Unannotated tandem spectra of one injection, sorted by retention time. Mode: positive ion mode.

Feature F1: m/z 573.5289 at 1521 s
large [50-100%]: 304.2469, 555.4318, 556.4692
medium [10-50%]: 292.2476, 309.1985, 425.3505, 426.4057, 433.9293, 441.3602, 488.2614, 513.4230, 514.4272, 515.4114, 529.3002, 538.3702
small [0-10%]: 293.3341, 311.1466, 317.0650, 383.2857, 440.4575, 445.3300, 486.2837, 499.3267, 517.2856, 530.5959, 531.5930, 537.2250, 546.4223

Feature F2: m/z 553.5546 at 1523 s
large [50-100%]: 271.2914, 283.3051, 284.3020
medium [10-50%]: 270.2878, 272.2827, 282.3142

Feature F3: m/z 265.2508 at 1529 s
large [50-100%]: 247.2591
medium [10-50%]: 95.0509, 248.2660
small [0-10%]: 81.0877, 83.0790, 97.0748, 109.0719, 111.0685, 121.0703, 123.0566, 125.0586, 135.0655, 137.0734, 149.0884, 151.1224, 163.1348, 165.1517, 177.1557, 191.1560

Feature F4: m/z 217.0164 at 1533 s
large [50-100%]: 154.9664, 157.0146, 173.0757, 199.0148
medium [10-50%]: 175.0708
small [0-10%]: 89.0176, 111.0352, 114.0254, 114.9459, 119.1065, 122.9915, 147.1153, 158.0402, 161.1506, 176.0010, 184.1759, 189.1292

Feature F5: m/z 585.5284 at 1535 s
large [50-100%]: 304.2995, 444.9823, 585.5204
medium [10-50%]: 444.1775, 450.2044, 451.0703, 475.1865, 488.5006, 527.3983, 567.7234, 568.4973
small [0-10%]: 133.1160, 210.9815, 263.1900, 309.2746, 339.3449, 344.2245, 354.3468, 417.2823, 428.8427, 487.3756, 499.5117, 500.3970, 522.6274, 529.4092, 540.7496, 549.8306, 559.4058

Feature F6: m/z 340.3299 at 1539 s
large [50-100%]: 322.3053
medium [10-50%]: 323.2761
small [0-10%]: 171.9649, 186.0396, 200.1423, 228.1017, 242.0663, 266.3220, 269.3233, 270.2372, 282.2358, 284.1364, 298.3100, 305.3463, 324.9754

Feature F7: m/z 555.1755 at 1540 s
large [50-100%]: 537.4771
medium [10-50%]: 271.2516, 272.3028, 283.3152, 284.3018, 285.3477, 414.4765, 481.2829, 495.4301, 497.4735, 536.5397, 538.5641
small [0-10%]: 197.0377, 265.2109, 295.1648, 309.2053, 323.2288, 415.2679, 422.7535, 423.4280, 425.3904, 437.4424, 439.3831, 465.7450, 467.3899, 518.4461, 519.5317, 520.3985

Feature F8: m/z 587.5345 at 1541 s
large [50-100%]: 531.2609
small [0-10%]: 173.0653, 354.9037, 411.3004, 494.0764, 567.7887

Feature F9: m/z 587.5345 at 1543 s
large [50-100%]: 531.2886
medium [10-50%]: 306.3104, 527.4732, 530.4539, 532.2655, 569.4689, 570.3816
small [0-10%]: 282.3413, 392.3753, 399.3132, 421.2591, 439.7493, 443.3733, 489.3782, 499.3135, 502.2910, 513.1739, 529.4035, 540.3275, 544.4990, 545.4818, 551.2766, 555.3776, 557.5706

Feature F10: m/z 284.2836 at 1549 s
large [50-100%]: 248.2347, 266.2467
medium [10-50%]: 267.2112
small [0-10%]: 249.2244

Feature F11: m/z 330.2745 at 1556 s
large [50-100%]: 312.3100
medium [10-50%]: 313.2686
small [0-10%]: 254.0780, 268.2740, 270.2096, 294.3042

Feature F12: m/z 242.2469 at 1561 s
large [50-100%]: 224.1999, 225.1934
medium [10-50%]: 102.0398, 111.1086, 182.0422, 183.0284, 184.0683, 186.1754, 197.1595, 207.2498
small [0-10%]: 78.9718, 88.0558, 142.0873, 164.0972, 168.1092, 169.0709, 196.1238, 199.1627, 200.0793, 205.1627, 214.2296

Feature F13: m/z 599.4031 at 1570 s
large [50-100%]: 219.1736, 220.1772
medium [10-50%]: 221.1801

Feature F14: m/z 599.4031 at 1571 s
large [50-100%]: 219.1363, 220.1395
medium [10-50%]: 221.1224, 581.6236, 582.4510
small [0-10%]: 526.3788

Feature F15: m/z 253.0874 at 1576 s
large [50-100%]: 195.0295, 210.9979, 235.1658
medium [10-50%]: 59.0357, 193.1085, 196.1813, 207.2345, 217.2019, 236.2213
small [0-10%]: 95.0162, 108.9806, 123.0841, 137.0584, 138.0810, 139.1199, 151.0654, 168.9211, 175.1894, 178.1066, 210.1635, 218.2545

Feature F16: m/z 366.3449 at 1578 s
large [50-100%]: 348.3480
medium [10-50%]: 123.0713, 254.3053, 268.3112, 282.2448, 307.2238, 308.2227, 310.3647, 324.3818, 338.3449, 349.3184
small [0-10%]: 109.0283, 151.1146, 156.1740, 184.1663, 192.1456, 212.2464, 226.2039, 240.2498, 280.9212, 296.3657, 306.2726, 309.0974, 311.2433, 321.1980, 322.7682, 330.2093

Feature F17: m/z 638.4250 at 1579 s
large [50-100%]: 184.0726, 583.2466
medium [10-50%]: 185.0757, 527.1851, 582.2435
small [0-10%]: 394.0890, 455.7993, 526.1848

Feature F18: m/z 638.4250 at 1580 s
large [50-100%]: 583.2894
medium [10-50%]: 184.0236, 581.5063, 582.3444, 621.4367
small [0-10%]: 527.2020, 577.3858, 579.5753, 580.7963, 622.3092

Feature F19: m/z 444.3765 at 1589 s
large [50-100%]: 311.3727, 426.3987, 427.3864
medium [10-50%]: 176.9410, 325.3112, 365.3980, 371.3952, 384.1876, 408.3298
small [0-10%]: 244.2619, 257.1864, 304.1419, 313.1967, 327.3246, 354.2514, 367.3586, 370.3027, 387.4009, 388.3138, 398.4392, 400.3381, 429.4637

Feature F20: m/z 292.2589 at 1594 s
large [50-100%]: 292.2630
medium [10-50%]: 128.9532
small [0-10%]: 123.1160, 129.0216, 224.9495, 227.1593, 241.9703

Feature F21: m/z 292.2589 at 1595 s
large [50-100%]: 275.2198
medium [10-50%]: 97.1261, 123.1651, 167.1619, 191.0887, 233.1797, 235.1093, 274.2084, 276.1444
small [0-10%]: 83.0990, 109.0905, 111.0664, 125.0953, 137.0875, 149.1457, 151.0849, 163.2034, 165.1661, 177.0915, 193.2075, 209.1906, 217.1407, 234.1364, 236.2380, 247.2469, 251.2210, 257.1565, 265.2113

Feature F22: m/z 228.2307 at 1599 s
large [50-100%]: 193.1056, 211.1099
medium [10-50%]: 175.0936, 210.1523
small [0-10%]: 97.0574

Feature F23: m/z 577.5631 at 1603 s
large [50-100%]: 282.2432, 296.2895, 308.2502
medium [10-50%]: 265.2370, 517.4517, 519.4746, 559.4502, 560.4778
small [0-10%]: 239.0614, 247.2104, 270.2747, 279.3259, 291.3406, 321.2593, 516.4222, 518.3298, 561.4796, 569.2252

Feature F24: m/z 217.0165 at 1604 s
large [50-100%]: 155.0331, 157.0707, 173.0447, 199.1471
medium [10-50%]: 147.1915, 157.9585, 175.0864, 176.0716
small [0-10%]: 111.0839, 115.0926, 119.1349, 149.1029, 161.1360, 189.2035, 199.9223

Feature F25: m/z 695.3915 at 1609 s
large [50-100%]: 637.3393
medium [10-50%]: 581.2778, 695.3929
small [0-10%]: 353.1886

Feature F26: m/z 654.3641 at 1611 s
large [50-100%]: 637.4577
medium [10-50%]: 636.7870
small [0-10%]: 510.4841, 593.3106, 594.3900, 596.5357

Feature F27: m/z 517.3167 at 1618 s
large [50-100%]: 323.2107, 499.4496
medium [10-50%]: 317.7634, 321.1640, 429.4194, 432.9184, 443.4313, 457.5572, 459.3487, 471.5066, 473.4294, 481.5367, 500.4976
small [0-10%]: 117.1175, 205.2215, 311.2975, 349.1041, 363.3418, 373.3911, 377.2706, 385.3920, 408.0044, 441.6701, 445.5243, 453.2618, 454.4814, 465.3206, 472.7215

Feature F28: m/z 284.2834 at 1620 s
large [50-100%]: 248.2568, 266.2803, 267.2648
medium [10-50%]: 249.2695
small [0-10%]: 185.1758, 247.2545

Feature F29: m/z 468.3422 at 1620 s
large [50-100%]: 294.3144, 295.3177, 296.3208
medium [10-50%]: 312.3248, 313.3285, 314.3316, 394.2967, 450.3225
small [0-10%]: 155.0102, 164.9198, 393.2910, 449.3181

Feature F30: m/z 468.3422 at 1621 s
large [50-100%]: 450.3678
medium [10-50%]: 425.3411, 449.4341
small [0-10%]: 313.3170, 314.3448, 451.3866

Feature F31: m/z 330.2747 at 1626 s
large [50-100%]: 312.3314
medium [10-50%]: 270.2089, 313.2422
small [0-10%]: 130.0757, 137.0935, 172.1107, 217.1557, 245.0830, 252.9665, 253.9659, 254.9930, 268.3022, 269.2269, 271.0861, 274.1522, 286.2017, 294.2039, 295.2193

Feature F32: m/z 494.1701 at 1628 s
large [50-100%]: 475.4151, 476.4301
medium [10-50%]: 436.5352, 477.4421
small [0-10%]: 253.2272, 336.2826, 367.9468, 410.0705, 422.4939, 434.4268, 448.4277, 458.4246, 474.5629

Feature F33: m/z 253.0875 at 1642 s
large [50-100%]: 194.9932, 235.1594
medium [10-50%]: 59.0869, 193.0447, 196.2204, 210.9969, 217.1788, 236.2437
small [0-10%]: 121.0758, 123.0751, 129.0276, 137.0604, 138.0889, 151.0952, 175.0754, 177.1809, 178.2143, 207.2257

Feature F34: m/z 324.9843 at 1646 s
large [50-100%]: 324.9856
small [0-10%]: 97.1007, 109.1007, 111.1166, 212.1066, 265.9875, 289.2887, 307.2982, 309.9604

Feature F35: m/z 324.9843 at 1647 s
large [50-100%]: 307.2788
medium [10-50%]: 109.0605, 123.0547, 137.0734, 149.1301, 265.1709, 289.3634, 306.2661
small [0-10%]: 95.0627, 97.1029, 111.0737, 125.0777, 163.1058, 177.1475, 179.1273, 191.2049, 193.1496, 197.2128, 205.1992, 212.2065, 241.1686, 249.3139, 251.1883, 267.2219, 268.3038, 278.2783, 279.2620, 283.2222

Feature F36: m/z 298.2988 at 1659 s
large [50-100%]: 281.3163
medium [10-50%]: 263.3034, 280.3214
small [0-10%]: 261.3096

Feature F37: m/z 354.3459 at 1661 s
large [50-100%]: 103.0005, 175.0073, 336.3062, 337.2483
medium [10-50%]: 319.2970
small [0-10%]: 152.0738, 208.2313, 239.2845, 266.9884, 268.9308, 284.8089, 294.1144, 299.1331, 309.7495, 318.3724

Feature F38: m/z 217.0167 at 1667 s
large [50-100%]: 157.1273, 199.0862
medium [10-50%]: 155.1369, 173.0255, 175.1704, 175.9946
small [0-10%]: 111.0773, 114.9936, 135.0548, 143.1587, 158.0154, 189.0844, 200.0389

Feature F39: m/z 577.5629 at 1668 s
large [50-100%]: 282.2481, 296.2668
small [0-10%]: 265.2034, 559.5422

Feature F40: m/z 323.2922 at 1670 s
large [50-100%]: 109.1007, 113.0593, 123.1163, 137.1321, 323.2912
medium [10-50%]: 95.0849, 97.1006, 109.0645, 111.0802, 111.1162, 123.0801, 127.0749, 137.0956, 141.0906, 151.1113, 151.1477, 155.1062, 165.1270, 165.1633, 169.1219, 179.1424, 179.1788, 183.1371, 193.1944, 197.1528, 221.1895, 277.2879, 305.2819

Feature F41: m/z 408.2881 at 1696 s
large [50-100%]: 135.9125, 273.1988, 390.3609, 391.2809
medium [10-50%]: 95.0443, 109.0430, 123.0423, 135.1062, 149.0751, 162.9838, 177.0648, 189.1553, 191.1209, 203.1116, 217.1970, 220.1194, 221.0998, 249.1080, 250.1143, 266.1311, 278.2057, 305.2894, 348.2809, 362.3020, 389.4768
small [0-10%]: 120.9580, 312.2517, 340.2805

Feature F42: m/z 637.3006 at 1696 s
large [50-100%]: 581.2404, 637.3024
medium [10-50%]: 393.0847, 525.1777
small [0-10%]: 337.0224, 449.1471

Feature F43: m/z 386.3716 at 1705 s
large [50-100%]: 368.3870
medium [10-50%]: 325.3282
small [0-10%]: 97.8594, 128.9537, 214.2177, 225.1968, 254.8666, 300.3190

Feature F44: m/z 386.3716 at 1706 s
large [50-100%]: 368.4303
medium [10-50%]: 369.3495
small [0-10%]: 326.3363

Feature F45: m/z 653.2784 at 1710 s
large [50-100%]: 597.3091
medium [10-50%]: 369.2235, 541.2728

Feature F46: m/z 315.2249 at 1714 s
large [50-100%]: 297.3558
medium [10-50%]: 117.0553, 187.0921, 203.1639, 221.2210, 241.2140, 245.2944, 259.2809, 269.3212, 298.3406
small [0-10%]: 98.0842, 129.0768, 135.0498, 149.1861, 173.0891, 175.1745, 189.2223, 193.2010, 195.2263, 213.1712, 227.2548, 255.1975, 256.8006, 268.3316, 279.3295, 280.3096, 287.2730, 300.0820

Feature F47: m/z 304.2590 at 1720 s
large [50-100%]: 286.2653, 287.2096
medium [10-50%]: 95.1258, 121.9767, 145.0037, 176.0359, 179.1324, 185.0719, 204.0926, 205.0718, 218.0132, 219.0774, 221.2627, 232.2161, 243.1334, 244.1276, 246.1413, 251.2105, 262.2354, 262.9279, 269.1442, 289.8668
small [0-10%]: 113.0492, 164.1708, 186.0909, 203.2411, 227.2339, 295.3120

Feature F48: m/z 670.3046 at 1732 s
large [50-100%]: 614.3853, 653.2552
medium [10-50%]: 610.4267
small [0-10%]: 296.3649, 558.2419, 567.1950, 585.2451, 612.5613, 613.3712, 626.6570, 642.1606, 651.8987

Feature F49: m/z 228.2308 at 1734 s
large [50-100%]: 211.1790
medium [10-50%]: 88.1151, 128.1576, 168.1012, 170.1584, 175.1743, 186.1729, 193.2049
small [0-10%]: 113.1272, 123.0308, 154.1983, 168.9985, 200.1616

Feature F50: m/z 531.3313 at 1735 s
large [50-100%]: 513.4632
medium [10-50%]: 295.1871, 446.1255, 471.1159, 472.2894, 473.3666, 475.4198, 487.4343, 495.7547, 514.4689, 523.6545
small [0-10%]: 209.0607, 277.2399, 383.2779, 387.3132, 411.3180, 435.4640, 443.3776, 446.8958, 447.7967, 457.3371, 460.3176, 469.1010, 485.4203, 499.5353, 512.8420, 521.3569, 522.6786

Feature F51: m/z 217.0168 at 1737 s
large [50-100%]: 155.0684, 157.0096, 173.0615, 199.1351
medium [10-50%]: 157.9711, 175.1027, 176.0858
small [0-10%]: 133.0375, 135.0571, 155.8466, 161.0500, 174.1201, 189.1192

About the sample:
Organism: Homo sapiens
Instrument: LTQ Orbitrap Velos
Study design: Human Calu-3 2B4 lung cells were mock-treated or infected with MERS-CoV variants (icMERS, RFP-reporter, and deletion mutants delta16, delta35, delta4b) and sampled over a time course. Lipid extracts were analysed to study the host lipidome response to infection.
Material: Calu-3 2B4 cells
Treatment: MERS-CoV delta16 mutant infection
Method: lipidomics, positive mode
Time: 7 hours
Dataset: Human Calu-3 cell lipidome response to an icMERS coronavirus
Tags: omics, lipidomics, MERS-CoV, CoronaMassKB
